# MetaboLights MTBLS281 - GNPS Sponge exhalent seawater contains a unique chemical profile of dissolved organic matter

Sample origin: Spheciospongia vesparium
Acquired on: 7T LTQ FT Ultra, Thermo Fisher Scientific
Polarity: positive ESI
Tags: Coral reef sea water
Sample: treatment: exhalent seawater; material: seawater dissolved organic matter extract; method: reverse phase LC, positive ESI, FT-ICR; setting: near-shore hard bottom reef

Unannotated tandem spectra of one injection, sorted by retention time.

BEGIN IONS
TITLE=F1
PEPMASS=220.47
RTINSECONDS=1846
203.1848 999
202.0887 697
204.0707 606
178.0659 439
179.1080 332
176.2103 266
191.9999 261
177.0811 234
162.1247 208
161.0154 189
END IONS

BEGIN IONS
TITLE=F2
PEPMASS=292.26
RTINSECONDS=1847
219.1151 999
274.0617 276
275.1581 159
232.1091 62
264.1166 58
265.0529 53
248.1118 45
249.2609 45
277.0954 42
247.1168 41
END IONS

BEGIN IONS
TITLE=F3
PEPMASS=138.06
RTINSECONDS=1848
96.9225 999
120.9884 565
109.9268 554
96.0130 395
80.0267 267
119.9365 162
111.0737 126
118.9775 100
129.0262 67
56.0358 53
END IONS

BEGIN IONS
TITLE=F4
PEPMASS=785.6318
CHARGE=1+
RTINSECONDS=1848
743.5939 999
382.9732 682
683.1615 668
742.1406 628
748.9333 583
443.4981 544
715.4017 538
755.1794 407
741.5255 401
724.0453 361
END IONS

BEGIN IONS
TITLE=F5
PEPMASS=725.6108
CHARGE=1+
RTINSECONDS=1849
431.0692 999
707.3627 447
473.2504 422
665.2370 219
445.0959 160
288.9414 155
398.9513 150
708.2812 112
657.4490 111
214.1363 107
END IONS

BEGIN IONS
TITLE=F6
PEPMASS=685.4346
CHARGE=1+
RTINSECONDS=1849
669.1588 999
668.5269 555
642.3666 459
667.7897 410
640.5491 406
651.3288 387
371.2051 329
658.3685 294
447.2686 292
630.5451 282
END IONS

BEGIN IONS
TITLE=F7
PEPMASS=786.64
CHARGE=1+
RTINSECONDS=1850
663.5322 999
684.1559 782
740.2096 529
743.7608 430
702.6152 420
479.2592 396
696.2390 394
745.8828 372
662.9850 340
501.4257 298
END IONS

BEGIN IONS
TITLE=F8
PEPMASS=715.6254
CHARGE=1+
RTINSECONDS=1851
697.3973 999
679.4689 430
687.2590 380
657.2877 308
647.9352 258
596.5701 242
669.2662 238
409.1429 235
678.8640 231
359.2602 225
END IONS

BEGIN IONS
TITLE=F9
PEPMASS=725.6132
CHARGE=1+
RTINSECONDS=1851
432.0395 999
708.2590 777
669.2844 416
709.2645 397
698.4791 321
666.5415 291
472.0780 254
629.1735 252
613.2557 230
482.2170 201
END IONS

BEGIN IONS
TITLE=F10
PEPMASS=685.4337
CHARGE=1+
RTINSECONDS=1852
667.3795 999
639.5165 292
642.3994 289
601.2685 245
602.8553 212
649.1969 206
524.9411 151
474.4730 128
535.3544 121
523.0173 109
END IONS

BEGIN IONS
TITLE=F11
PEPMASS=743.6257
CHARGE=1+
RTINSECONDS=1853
725.2690 999
727.3671 607
707.0283 530
697.2087 440
683.3456 304
447.1227 303
570.3374 295
511.3753 280
726.5506 277
681.6647 274
END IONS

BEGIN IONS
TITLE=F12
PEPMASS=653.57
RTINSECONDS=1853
580.4785 999
525.2273 772
595.7219 654
636.1655 641
635.1047 606
517.6322 519
591.0310 453
596.4368 437
609.1744 417
507.3680 415
END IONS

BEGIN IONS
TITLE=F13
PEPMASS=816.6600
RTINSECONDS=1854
758.2933 999
730.6351 476
726.4012 327
506.3299 327
559.2217 266
799.3862 232
664.3225 217
429.0060 202
798.5588 199
654.4518 199
END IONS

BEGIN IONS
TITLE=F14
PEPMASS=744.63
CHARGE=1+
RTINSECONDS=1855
726.3092 999
685.5438 375
727.6757 335
512.3830 215
700.0869 200
716.6268 197
684.3585 190
405.0287 189
728.5550 175
697.9598 173
END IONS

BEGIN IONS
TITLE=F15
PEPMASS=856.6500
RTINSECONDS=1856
838.3834 999
459.1217 592
502.3622 556
744.2548 509
663.3116 440
408.3092 385
329.8462 356
606.4476 337
764.0639 332
546.2399 331
END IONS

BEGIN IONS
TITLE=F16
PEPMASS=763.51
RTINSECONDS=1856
745.0372 999
431.3243 964
321.2572 621
473.2187 599
374.2205 576
469.7004 576
694.7371 559
721.2219 521
727.3952 521
719.3657 508
END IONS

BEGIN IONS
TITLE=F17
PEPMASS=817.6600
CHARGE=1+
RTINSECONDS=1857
759.5800 999
477.1199 797
469.0703 599
641.1970 596
655.1667 519
551.3846 467
789.1010 452
323.3203 369
383.3329 362
531.2635 360
END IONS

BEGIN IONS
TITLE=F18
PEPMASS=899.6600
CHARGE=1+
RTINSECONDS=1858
881.8112 999
862.9481 935
831.4288 901
871.3367 633
625.8304 568
672.9735 556
567.1557 534
881.2695 444
637.6727 439
863.6547 437
END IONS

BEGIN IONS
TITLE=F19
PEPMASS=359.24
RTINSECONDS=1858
342.1516 999
341.2363 883
314.2744 429
316.1399 372
340.2072 335
315.2244 329
331.2844 269
299.1906 234
317.3294 208
300.2350 206
END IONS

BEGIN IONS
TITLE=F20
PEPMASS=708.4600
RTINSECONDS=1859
663.3384 999
690.5168 505
607.2155 257
699.1216 230
523.2180 207
672.2991 192
576.2645 168
505.0464 168
635.2554 161
562.6098 148
END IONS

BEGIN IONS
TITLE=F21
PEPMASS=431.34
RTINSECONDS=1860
413.2108 999
362.9389 195
414.1920 176
386.1309 150
387.2604 91
362.3571 82
403.2974 82
358.2205 78
395.2609 69
346.2589 57
END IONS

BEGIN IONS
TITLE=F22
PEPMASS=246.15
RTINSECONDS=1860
228.2628 999
204.0982 381
231.0104 304
187.0723 286
188.0292 286
229.1655 226
203.1291 223
202.1037 196
200.0430 172
160.1686 160
END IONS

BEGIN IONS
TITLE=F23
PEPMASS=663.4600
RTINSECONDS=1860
607.2957 999
551.3926 300
646.1010 280
645.2111 203
543.2948 136
495.2387 115
603.5021 109
523.6803 77
617.6804 76
399.2943 72
END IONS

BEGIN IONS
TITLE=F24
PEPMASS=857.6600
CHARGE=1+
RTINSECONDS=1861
815.5035 999
725.5557 813
825.2480 764
839.4362 504
559.2310 446
757.6624 389
667.0292 361
838.7991 342
773.9090 325
497.4780 323
END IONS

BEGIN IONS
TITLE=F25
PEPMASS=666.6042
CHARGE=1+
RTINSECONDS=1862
649.3426 999
648.4976 512
613.7073 403
570.3593 327
592.4175 320
343.1396 320
567.5263 316
624.0139 308
608.3771 299
622.3047 290
END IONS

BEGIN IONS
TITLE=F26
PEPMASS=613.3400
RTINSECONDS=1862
595.4326 999
594.2701 455
515.5520 343
596.3804 287
566.9807 249
569.4361 242
577.4223 242
483.0164 234
568.3308 217
348.8599 205
END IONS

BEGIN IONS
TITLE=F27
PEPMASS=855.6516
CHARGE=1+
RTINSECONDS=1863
559.6854 999
723.4315 998
837.2035 998
449.1755 782
811.4991 704
421.1720 668
531.2347 629
520.5752 514
693.0432 483
795.2427 446
END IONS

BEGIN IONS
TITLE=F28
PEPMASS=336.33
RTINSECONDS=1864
319.2279 999
318.1424 798
309.1724 229
276.1662 225
301.2204 215
293.1914 197
294.1368 172
278.1721 143
291.2460 129
277.0569 115
END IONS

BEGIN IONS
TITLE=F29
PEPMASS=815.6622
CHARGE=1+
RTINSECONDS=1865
757.5537 999
769.1805 285
773.3791 268
799.4891 151
797.4341 103
443.4248 96
461.3231 91
671.3958 85
434.3186 84
413.3344 77
END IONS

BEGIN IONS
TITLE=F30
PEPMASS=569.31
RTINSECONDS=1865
551.3102 999
550.4733 526
525.3610 420
501.2643 417
523.1371 391
552.1765 376
383.1726 341
542.4366 283
410.1301 239
480.3927 234
END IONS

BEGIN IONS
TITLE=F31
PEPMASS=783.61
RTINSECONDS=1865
765.4327 999
721.5433 660
434.4204 386
647.3978 337
742.3126 334
767.3911 294
435.1808 284
450.8192 274
547.3084 236
737.0493 223
END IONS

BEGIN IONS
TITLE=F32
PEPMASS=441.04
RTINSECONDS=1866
423.2244 999
422.2494 559
396.3036 332
404.3173 284
397.2665 259
424.0482 158
395.2759 149
378.2727 146
379.6576 140
412.1938 126
END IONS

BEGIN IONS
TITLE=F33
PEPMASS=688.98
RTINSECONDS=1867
651.6365 999
671.5349 845
642.2120 761
607.5004 738
670.3792 737
487.3166 687
645.4180 523
660.3672 520
599.2166 512
585.3123 510
END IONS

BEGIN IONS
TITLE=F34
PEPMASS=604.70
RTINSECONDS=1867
587.1892 999
543.3448 469
558.0838 404
586.3142 354
444.2928 333
537.2863 307
298.9851 296
505.7284 288
320.7047 284
298.0663 279
END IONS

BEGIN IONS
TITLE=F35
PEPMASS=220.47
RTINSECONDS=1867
202.9970 999
202.0380 962
204.0698 598
177.0094 367
192.0283 343
177.9689 318
163.0988 250
179.0310 247
176.1623 239
164.0471 216
END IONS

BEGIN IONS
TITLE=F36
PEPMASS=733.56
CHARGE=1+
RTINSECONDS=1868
715.3740 999
686.9836 832
531.2885 742
715.8935 713
588.9402 627
393.1126 608
314.2265 530
316.7904 509
697.5622 503
422.2234 499
END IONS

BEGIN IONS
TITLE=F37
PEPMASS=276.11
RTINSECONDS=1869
258.1446 999
232.1698 362
259.1381 336
216.0795 274
230.2872 264
248.1235 249
190.1980 248
234.2899 174
246.0747 158
161.9334 145
END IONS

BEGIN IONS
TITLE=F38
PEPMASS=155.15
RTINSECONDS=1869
72.9301 999
113.8894 360
138.1133 112
136.9711 69
113.0740 40
127.0248 28
112.0422 25
97.0111 24
110.0340 22
97.9041 20
END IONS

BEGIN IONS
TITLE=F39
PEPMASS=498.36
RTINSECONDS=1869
480.1784 999
438.3547 734
481.1493 390
454.2741 242
430.2315 168
455.2310 162
227.9534 122
443.1389 122
462.2027 115
463.1819 106
END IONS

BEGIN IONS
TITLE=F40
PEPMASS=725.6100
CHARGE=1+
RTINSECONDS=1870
430.9848 999
445.2652 306
679.3843 204
449.1843 195
473.2616 177
681.4756 165
707.1868 154
365.1897 135
612.2731 130
504.1860 120
END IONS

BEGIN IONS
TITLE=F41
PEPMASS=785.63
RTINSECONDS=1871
489.1983 999
683.1383 649
749.0932 544
743.6118 326
747.1432 279
625.7952 266
655.5349 262
669.1413 207
549.1290 178
768.2359 173
END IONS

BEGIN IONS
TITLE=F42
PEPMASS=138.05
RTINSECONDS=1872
96.8807 999
109.9445 796
95.0100 502
121.0674 473
95.8761 448
120.0563 361
111.0481 337
91.8629 47
92.8853 43
83.8763 41
END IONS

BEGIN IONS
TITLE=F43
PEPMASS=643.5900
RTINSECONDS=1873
625.2698 999
626.1129 672
633.8471 370
575.3045 311
615.5381 238
600.1688 194
516.9830 175
357.7644 172
597.1809 162
595.6111 158
END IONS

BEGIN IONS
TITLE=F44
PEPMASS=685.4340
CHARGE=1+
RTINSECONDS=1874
667.4338 999
666.7161 754
627.2357 645
668.3059 573
649.4409 560
623.2889 541
638.8981 496
557.5894 477
641.8508 449
641.3351 445
END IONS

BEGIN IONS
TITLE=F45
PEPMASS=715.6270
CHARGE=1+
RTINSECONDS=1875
697.4771 999
698.2084 312
360.2845 288
671.2328 280
539.2471 244
671.9197 233
620.6592 230
369.0841 217
616.6074 213
512.3774 179
END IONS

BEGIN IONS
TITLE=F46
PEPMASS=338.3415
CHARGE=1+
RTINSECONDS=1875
321.2999 999
303.2510 707
320.1850 171
268.1139 108
296.1842 92
149.0414 67
240.2699 62
251.2172 60
163.1855 51
221.0896 48
END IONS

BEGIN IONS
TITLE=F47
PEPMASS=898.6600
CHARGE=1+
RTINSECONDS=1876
851.8160 999
718.5231 605
496.3423 570
641.3423 542
746.6533 530
838.2922 471
356.2634 403
433.0643 391
754.2827 328
482.9845 291
END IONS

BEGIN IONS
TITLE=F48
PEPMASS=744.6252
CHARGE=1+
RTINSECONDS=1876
726.4395 999
557.1072 533
698.9603 285
415.1649 270
676.1467 256
605.3916 251
661.3804 232
682.4832 225
688.4555 216
554.3896 208
END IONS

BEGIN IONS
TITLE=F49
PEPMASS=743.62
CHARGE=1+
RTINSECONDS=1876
725.6201 999
715.0482 408
662.8221 384
682.6465 369
674.1143 334
508.5053 296
589.6628 293
675.0398 293
382.9633 278
685.7308 266
END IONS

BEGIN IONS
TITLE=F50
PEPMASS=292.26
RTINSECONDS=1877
219.1315 999
274.1366 387
275.0786 218
264.1146 117
246.1242 105
251.0961 62
249.1703 46
217.9559 39
265.1556 36
250.0303 35
END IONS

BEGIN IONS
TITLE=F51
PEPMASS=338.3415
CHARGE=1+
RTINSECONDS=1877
322.2478 999
304.1938 560
321.1855 358
266.0513 99
297.1057 94
212.1768 93
241.1610 81
280.0098 79
296.2141 79
255.1082 78
END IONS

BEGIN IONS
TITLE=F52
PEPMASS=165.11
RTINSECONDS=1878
148.0585 999
123.9851 870
123.0157 357
82.8982 232
147.0817 225
120.8534 45
155.8205 34
58.8908 30
END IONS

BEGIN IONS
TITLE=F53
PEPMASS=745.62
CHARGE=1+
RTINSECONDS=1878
727.4097 999
716.7944 504
702.2851 421
701.3326 372
528.0084 360
660.2549 353
666.4296 337
635.0631 332
490.4178 325
410.2071 304
END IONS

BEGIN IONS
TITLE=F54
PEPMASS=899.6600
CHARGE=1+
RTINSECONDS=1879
899.6719 999
853.1927 176
855.2865 126
771.1279 97
754.5466 87
881.2502 68
661.9955 64
533.2236 62
489.2269 58
302.8346 57
END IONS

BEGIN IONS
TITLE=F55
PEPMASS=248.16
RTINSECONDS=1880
248.1560 999
230.0346 138
231.0750 64
206.0831 45
205.1444 44
220.0355 36
204.1423 25
188.1240 22
202.1068 22
190.1572 19
END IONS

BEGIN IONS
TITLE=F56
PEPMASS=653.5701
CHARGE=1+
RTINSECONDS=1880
635.0986 999
636.2399 439
593.5695 369
461.2810 341
607.0688 336
585.1204 305
609.4612 270
617.3410 238
595.3730 233
246.9795 200
END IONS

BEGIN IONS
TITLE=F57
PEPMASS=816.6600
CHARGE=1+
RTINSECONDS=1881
758.2300 999
774.3771 821
748.3464 465
726.3774 405
252.9547 377
513.0493 377
506.1989 309
616.9282 288
798.1879 280
456.2565 256
END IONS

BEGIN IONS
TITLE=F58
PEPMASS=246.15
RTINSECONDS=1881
228.0874 999
204.1957 252
231.1489 239
228.9873 225
188.2156 206
174.2012 183
189.9771 174
187.0545 168
201.2094 156
218.0221 148
END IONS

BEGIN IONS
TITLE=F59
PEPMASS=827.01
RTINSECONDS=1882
808.1791 999
570.2112 861
783.3174 757
782.5917 469
429.1825 465
680.1577 441
809.4175 428
532.3674 397
386.1264 392
613.1985 333
END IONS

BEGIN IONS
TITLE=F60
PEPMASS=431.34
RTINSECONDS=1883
413.1914 999
414.1558 320
362.7110 179
371.3471 176
372.2096 168
387.1766 101
403.1875 88
385.0539 80
388.4025 79
373.2248 76
END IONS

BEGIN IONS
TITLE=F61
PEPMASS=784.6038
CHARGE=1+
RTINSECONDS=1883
766.3726 999
706.4911 723
630.4046 517
536.2422 500
687.2335 416
438.2141 379
598.6958 353
748.3167 324
467.3550 317
455.1303 259
END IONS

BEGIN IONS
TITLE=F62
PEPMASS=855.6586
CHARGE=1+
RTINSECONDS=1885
837.1049 999
501.2396 844
787.4154 660
795.1810 635
512.5947 582
838.5192 553
729.3589 538
651.3055 480
620.5327 425
816.5380 419
END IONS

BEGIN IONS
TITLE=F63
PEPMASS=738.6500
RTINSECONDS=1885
720.4062 999
639.3826 942
721.2540 933
578.5535 883
693.1404 746
694.3480 630
679.2386 571
695.2597 561
460.4890 559
539.3521 522
END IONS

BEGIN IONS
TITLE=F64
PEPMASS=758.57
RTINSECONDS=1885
281.1599 999
538.0372 967
740.0324 915
698.3001 832
425.0648 669
621.7169 630
639.3945 628
726.5682 534
546.3432 493
701.7224 474
END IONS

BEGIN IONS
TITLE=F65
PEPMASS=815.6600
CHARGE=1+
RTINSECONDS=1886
757.2888 999
797.2283 604
773.2302 604
757.7986 531
799.6351 465
725.2820 277
777.1107 266
779.3106 223
457.2485 215
533.3204 202
END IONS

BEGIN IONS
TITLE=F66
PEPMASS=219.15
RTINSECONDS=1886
203.1233 999
202.0140 210
176.9734 143
201.0656 140
191.0828 128
189.1624 91
176.0437 76
161.0371 51
177.9677 43
188.0770 42
END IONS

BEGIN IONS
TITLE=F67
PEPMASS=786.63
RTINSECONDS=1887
663.2325 999
768.3395 276
354.0127 273
743.6324 268
530.3022 261
411.1574 199
680.0225 186
650.6776 171
669.8887 170
750.4424 170
END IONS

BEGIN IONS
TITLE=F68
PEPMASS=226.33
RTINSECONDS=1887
158.8421 999
208.0657 488
209.0701 284
198.1923 263
210.9985 222
167.0771 163
184.0409 153
190.9944 127
166.1392 99
150.0087 92
END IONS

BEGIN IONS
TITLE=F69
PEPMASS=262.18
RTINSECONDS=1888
244.1247 999
245.1371 262
247.1728 204
201.9686 161
234.1618 142
202.9833 141
176.1594 139
203.9886 138
220.1329 119
218.1713 118
END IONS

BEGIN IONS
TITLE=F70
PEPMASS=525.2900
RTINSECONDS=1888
507.2747 999
481.3218 440
479.2901 377
508.2332 291
482.2033 258
457.2127 239
465.2129 185
399.0785 178
467.2946 174
445.3886 135
END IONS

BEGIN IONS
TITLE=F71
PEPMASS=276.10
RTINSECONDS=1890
258.0805 999
232.1689 367
230.2492 365
216.0984 360
257.1173 359
202.1680 287
233.0861 277
217.0069 265
248.0511 259
231.1224 239
END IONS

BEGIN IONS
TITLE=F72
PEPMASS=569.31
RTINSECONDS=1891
551.2709 999
552.2493 613
426.2878 481
509.9930 432
533.2258 401
542.3427 357
525.3354 321
550.7502 312
442.3225 311
435.9417 287
END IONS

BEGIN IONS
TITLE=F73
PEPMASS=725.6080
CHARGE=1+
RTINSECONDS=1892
431.0128 999
707.4911 456
449.2520 378
426.8649 370
657.1594 347
653.5421 322
681.3301 252
251.0299 245
348.3650 240
445.4053 238
END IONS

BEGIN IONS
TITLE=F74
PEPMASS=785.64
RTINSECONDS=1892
683.1201 999
767.4736 571
743.2844 507
520.4288 477
725.4323 373
739.9552 367
462.9200 278
529.4822 260
417.3214 251
727.5345 241
END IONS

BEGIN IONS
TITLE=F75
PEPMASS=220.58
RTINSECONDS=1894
202.2206 999
203.0973 796
204.1418 704
179.1697 390
178.0119 375
192.1052 311
162.1748 297
176.1490 282
177.0535 236
136.0853 233
END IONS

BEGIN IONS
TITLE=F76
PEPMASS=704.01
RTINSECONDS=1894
645.2303 999
686.1848 605
685.1628 406
397.2216 320
553.2621 302
461.2996 248
634.2599 226
417.4303 219
434.0300 216
567.6612 210
END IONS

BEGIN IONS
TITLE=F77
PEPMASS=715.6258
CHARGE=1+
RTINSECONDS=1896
697.4843 999
587.4952 829
553.5323 583
698.4244 496
631.2828 442
655.4086 441
403.2166 434
591.4320 429
671.3116 424
313.1986 382
END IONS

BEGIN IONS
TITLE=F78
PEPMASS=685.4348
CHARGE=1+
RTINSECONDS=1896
641.2917 999
666.9404 884
657.3610 518
639.1191 501
667.6872 420
668.4710 378
361.1580 322
649.2579 312
639.6380 303
353.3224 271
END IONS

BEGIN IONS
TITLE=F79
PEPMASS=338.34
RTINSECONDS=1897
321.2470 999
303.2491 587
320.1249 424
310.2064 113
296.2015 100
295.2217 81
294.1834 81
254.2922 72
324.2715 70
322.2431 67
END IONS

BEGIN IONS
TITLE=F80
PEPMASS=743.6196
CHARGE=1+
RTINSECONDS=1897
725.2461 999
683.3072 517
697.4265 493
698.9374 483
517.3687 401
390.1094 397
675.4423 391
663.4973 390
348.2773 381
526.2651 359
END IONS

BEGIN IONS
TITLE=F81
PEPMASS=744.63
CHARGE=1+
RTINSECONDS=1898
726.4708 999
665.6485 610
545.1617 467
543.2906 364
560.6587 324
349.9586 316
674.5093 297
561.6986 290
608.1516 274
262.0877 269
END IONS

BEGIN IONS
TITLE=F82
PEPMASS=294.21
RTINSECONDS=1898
276.1196 999
266.1405 344
277.1268 333
234.1389 213
250.0938 168
220.1966 146
267.1179 138
208.1039 138
235.0883 134
236.1787 134
END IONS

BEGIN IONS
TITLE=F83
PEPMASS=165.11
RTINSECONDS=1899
148.0048 999
123.9858 830
136.9233 232
123.0564 182
83.0063 152
147.0075 104
121.9983 72
107.0103 30
END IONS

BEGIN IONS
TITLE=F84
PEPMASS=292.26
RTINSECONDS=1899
219.1263 999
274.1719 380
275.1746 164
233.0736 80
231.9826 74
218.2236 73
234.2216 70
246.2090 64
250.2981 57
264.1756 52
END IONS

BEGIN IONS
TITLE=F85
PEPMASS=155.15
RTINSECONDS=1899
72.9454 999
113.8636 243
112.0611 117
137.9498 105
126.9982 102
137.0821 55
126.0424 54
142.0600 50
111.0295 38
113.0464 36
END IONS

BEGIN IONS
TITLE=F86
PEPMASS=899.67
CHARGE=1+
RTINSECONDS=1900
486.3432 999
853.0652 746
318.3097 727
881.2184 662
867.4368 614
795.3821 505
537.9943 462
551.3154 407
812.5850 393
583.0889 393
END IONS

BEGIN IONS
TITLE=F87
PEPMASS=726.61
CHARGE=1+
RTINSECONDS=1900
430.8629 999
432.0900 972
708.5560 675
698.2106 448
474.3080 439
421.3560 367
395.3243 338
698.9373 326
603.1767 320
485.2868 311
END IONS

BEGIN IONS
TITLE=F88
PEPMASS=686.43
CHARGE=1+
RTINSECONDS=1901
668.1448 999
669.1604 933
556.2601 521
642.2750 463
341.4044 372
398.1163 298
540.0695 297
650.2411 277
522.2674 272
407.3389 240
END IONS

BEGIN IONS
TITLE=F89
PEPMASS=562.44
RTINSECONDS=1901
544.1611 999
545.3411 867
519.2064 596
518.3092 546
503.4896 341
430.3802 272
501.2030 271
375.3183 271
517.2659 249
359.3017 212
END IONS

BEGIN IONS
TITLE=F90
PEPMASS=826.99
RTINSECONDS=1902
808.6531 999
809.3018 485
793.4102 366
499.4269 340
392.4173 315
782.5902 284
789.1545 279
530.1859 271
685.2488 232
757.8873 230
END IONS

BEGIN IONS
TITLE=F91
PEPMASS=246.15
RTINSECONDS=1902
228.0702 999
218.1515 396
230.0218 241
200.1815 231
204.0044 230
229.0846 223
187.0913 213
231.1288 191
186.1212 179
188.0265 176
END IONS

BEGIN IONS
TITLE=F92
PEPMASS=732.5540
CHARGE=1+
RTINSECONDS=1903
715.5116 999
665.3223 955
550.2430 897
605.4852 852
687.2052 659
487.1850 620
368.2753 522
549.2331 473
402.0323 467
689.4055 420
END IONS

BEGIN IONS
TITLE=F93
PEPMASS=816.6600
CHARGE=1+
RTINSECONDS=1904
756.7629 999
774.5840 596
798.5362 493
371.2412 471
757.6624 438
354.2880 386
770.0164 380
758.2460 372
612.3424 347
452.3965 337
END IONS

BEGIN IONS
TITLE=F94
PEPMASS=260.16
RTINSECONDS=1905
242.1472 999
232.1468 409
243.0446 404
218.1317 322
201.0898 274
201.9965 250
200.0295 229
230.1411 206
244.2756 201
174.0669 200
END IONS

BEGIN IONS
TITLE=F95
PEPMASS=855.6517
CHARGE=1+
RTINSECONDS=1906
837.6338 999
580.9156 662
421.2642 599
723.6532 548
737.7310 510
819.2119 480
809.3822 467
475.2162 465
622.2367 423
727.5132 416
END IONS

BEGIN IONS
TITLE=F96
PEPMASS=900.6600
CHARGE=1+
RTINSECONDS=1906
471.4157 999
386.2588 895
603.5522 735
552.3103 727
607.3951 711
870.5712 710
524.3102 680
856.5919 611
662.8217 595
763.8391 562
END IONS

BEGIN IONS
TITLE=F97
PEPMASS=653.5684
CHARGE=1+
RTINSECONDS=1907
635.1547 999
371.1793 896
383.0273 845
609.0127 804
585.2507 734
509.7308 722
491.3793 665
609.9734 645
595.2888 595
636.0509 587
END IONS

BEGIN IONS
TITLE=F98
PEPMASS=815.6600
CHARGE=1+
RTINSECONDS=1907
757.1653 999
797.5456 528
483.2896 340
621.3566 284
657.4769 251
571.1487 238
519.5085 233
508.4797 232
627.2755 224
484.2966 219
END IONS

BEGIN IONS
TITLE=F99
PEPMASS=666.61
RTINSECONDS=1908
649.3344 999
648.2982 579
608.1682 280
603.4352 235
602.2911 227
480.1788 217
439.1474 216
606.2252 176
638.8707 159
598.2914 154
END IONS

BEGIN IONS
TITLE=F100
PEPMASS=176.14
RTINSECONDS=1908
135.0305 999
161.0560 868
159.1878 814
148.0833 698
133.9570 521
120.0243 438
93.9993 301
135.9938 254
148.9871 246
106.0092 218
END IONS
